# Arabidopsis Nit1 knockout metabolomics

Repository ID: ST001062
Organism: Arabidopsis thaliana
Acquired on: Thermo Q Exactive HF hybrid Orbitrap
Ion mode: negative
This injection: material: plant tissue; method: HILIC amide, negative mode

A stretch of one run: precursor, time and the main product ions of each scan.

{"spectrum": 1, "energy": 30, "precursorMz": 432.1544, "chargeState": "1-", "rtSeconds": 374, "masses": [194.0488], "heights": [100.00]}

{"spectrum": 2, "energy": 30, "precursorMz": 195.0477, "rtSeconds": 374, "masses": [79.9561,80.9555,106.9796,195.0515], "heights": [6.65,0.74,0.93,100.00]}

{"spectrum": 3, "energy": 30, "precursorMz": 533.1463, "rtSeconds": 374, "masses": [194.0487], "heights": [100.00]}

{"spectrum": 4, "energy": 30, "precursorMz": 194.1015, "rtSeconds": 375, "masses": [79.9560,106.9797], "heights": [100.00,17.55]}

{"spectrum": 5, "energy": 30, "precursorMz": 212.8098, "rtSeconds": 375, "masses": [61.0405,63.9611,64.9689,67.0792,110.9188,128.0658,147.1003,149.1156,164.9390,197.9917], "heights": [12.41,20.80,88.53,13.65,12.36,13.36,27.19,100.00,13.50,16.23]}

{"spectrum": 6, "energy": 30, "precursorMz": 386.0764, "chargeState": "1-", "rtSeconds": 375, "masses": [194.0486], "heights": [100.00]}

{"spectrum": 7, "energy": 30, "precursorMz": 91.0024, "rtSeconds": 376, "masses": [56.4915,84.2753,86.3848], "heights": [85.13,92.27,100.00]}

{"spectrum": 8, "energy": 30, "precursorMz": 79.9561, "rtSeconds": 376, "masses": [53.4941,62.3110,63.9418,79.9561], "heights": [3.02,2.82,3.16,100.00]}

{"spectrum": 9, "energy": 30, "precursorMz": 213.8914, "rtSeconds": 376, "masses": [66.9647,97.9427,98.0220,148.1128], "heights": [100.00,25.20,27.47,50.29]}

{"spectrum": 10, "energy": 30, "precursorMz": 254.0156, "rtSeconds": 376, "masses": [61.9870], "heights": [100.00]}

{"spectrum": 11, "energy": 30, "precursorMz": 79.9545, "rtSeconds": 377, "masses": [79.9561], "heights": [100.00]}

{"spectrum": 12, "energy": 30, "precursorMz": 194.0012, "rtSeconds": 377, "masses": [79.9560,80.9641,106.9796], "heights": [100.00,8.15,19.17]}

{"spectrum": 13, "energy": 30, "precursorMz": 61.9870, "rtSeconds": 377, "masses": [61.9870], "heights": [100.00]}

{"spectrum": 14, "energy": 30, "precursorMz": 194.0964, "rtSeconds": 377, "masses": [79.9560,80.9638,106.9796], "heights": [100.00,7.51,18.10]}

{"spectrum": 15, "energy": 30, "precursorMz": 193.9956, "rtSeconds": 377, "masses": [79.9561,80.9638,106.9798], "heights": [100.00,7.22,17.67]}

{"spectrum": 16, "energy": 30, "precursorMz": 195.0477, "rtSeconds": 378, "masses": [79.9560,80.9555,106.9797,107.9831,195.0517], "heights": [7.59,1.02,0.79,0.54,100.00]}

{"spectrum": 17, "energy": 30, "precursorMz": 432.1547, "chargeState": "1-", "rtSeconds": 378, "masses": [194.0486], "heights": [100.00]}

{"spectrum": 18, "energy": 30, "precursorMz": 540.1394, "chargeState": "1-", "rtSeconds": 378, "masses": [194.0487], "heights": [100.00]}

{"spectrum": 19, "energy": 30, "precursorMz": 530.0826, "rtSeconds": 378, "masses": [194.0487], "heights": [100.00]}

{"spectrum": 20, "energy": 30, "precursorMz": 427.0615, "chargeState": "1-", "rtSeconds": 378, "masses": [194.0486], "heights": [100.00]}

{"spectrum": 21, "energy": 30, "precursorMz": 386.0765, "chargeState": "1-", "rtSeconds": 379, "masses": [194.0486], "heights": [100.00]}

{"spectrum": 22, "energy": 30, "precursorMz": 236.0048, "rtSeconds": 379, "masses": [61.9870,120.0439,142.9977], "heights": [100.00,3.65,9.31]}

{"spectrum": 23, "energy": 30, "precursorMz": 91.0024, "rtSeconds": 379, "masses": [56.5219,65.0972], "heights": [100.00,73.83]}

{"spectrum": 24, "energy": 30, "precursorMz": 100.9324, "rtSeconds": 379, "masses": [55.9852,73.0284,100.9323], "heights": [2.33,3.80,100.00]}

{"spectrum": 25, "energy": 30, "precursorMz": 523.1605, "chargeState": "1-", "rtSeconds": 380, "masses": [194.0486], "heights": [100.00]}

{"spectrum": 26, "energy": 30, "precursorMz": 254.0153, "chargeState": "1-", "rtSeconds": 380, "masses": [61.9870], "heights": [100.00]}

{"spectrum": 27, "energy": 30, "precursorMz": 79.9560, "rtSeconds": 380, "masses": [58.8198,79.9561], "heights": [3.82,100.00]}

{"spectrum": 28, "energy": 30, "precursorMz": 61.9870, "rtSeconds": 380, "masses": [61.9870], "heights": [100.00]}

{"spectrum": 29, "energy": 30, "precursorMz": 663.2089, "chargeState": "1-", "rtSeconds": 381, "masses": [194.0486], "heights": [100.00]}

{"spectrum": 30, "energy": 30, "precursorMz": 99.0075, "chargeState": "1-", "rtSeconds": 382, "masses": [52.7592,58.1184,71.0125,80.5410,85.8009,91.1301,99.0075], "heights": [4.01,3.70,100.00,4.65,4.08,3.79,7.19]}

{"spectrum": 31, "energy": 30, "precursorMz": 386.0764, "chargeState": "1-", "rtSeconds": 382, "masses": [194.0487], "heights": [100.00]}

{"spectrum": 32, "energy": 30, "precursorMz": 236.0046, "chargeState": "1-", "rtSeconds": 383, "masses": [61.9870,142.9977], "heights": [100.00,10.11]}

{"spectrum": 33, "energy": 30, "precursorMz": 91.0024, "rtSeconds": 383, "masses": [56.7074,57.6892,74.2863,75.1998,80.7178,81.3649], "heights": [78.38,77.38,94.81,84.99,86.13,100.00]}

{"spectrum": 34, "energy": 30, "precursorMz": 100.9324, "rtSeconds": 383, "masses": [59.0128,73.0282,100.9324], "heights": [3.75,8.05,100.00]}

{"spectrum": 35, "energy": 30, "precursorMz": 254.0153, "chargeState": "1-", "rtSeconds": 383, "masses": [61.9870], "heights": [100.00]}

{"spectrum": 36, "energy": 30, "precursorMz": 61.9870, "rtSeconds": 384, "masses": [61.9870], "heights": [100.00]}

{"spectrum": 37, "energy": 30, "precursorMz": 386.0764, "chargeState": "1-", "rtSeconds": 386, "masses": [194.0486], "heights": [100.00]}

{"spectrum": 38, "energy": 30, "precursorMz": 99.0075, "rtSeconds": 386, "masses": [71.0125,99.0075], "heights": [100.00,8.27]}

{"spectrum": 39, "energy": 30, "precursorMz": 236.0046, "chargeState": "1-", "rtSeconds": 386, "masses": [61.9870,142.9975], "heights": [100.00,9.93]}

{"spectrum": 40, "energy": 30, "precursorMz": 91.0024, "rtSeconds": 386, "masses": [51.3968,82.6219,82.9700,88.9968], "heights": [73.68,73.49,100.00,95.51]}
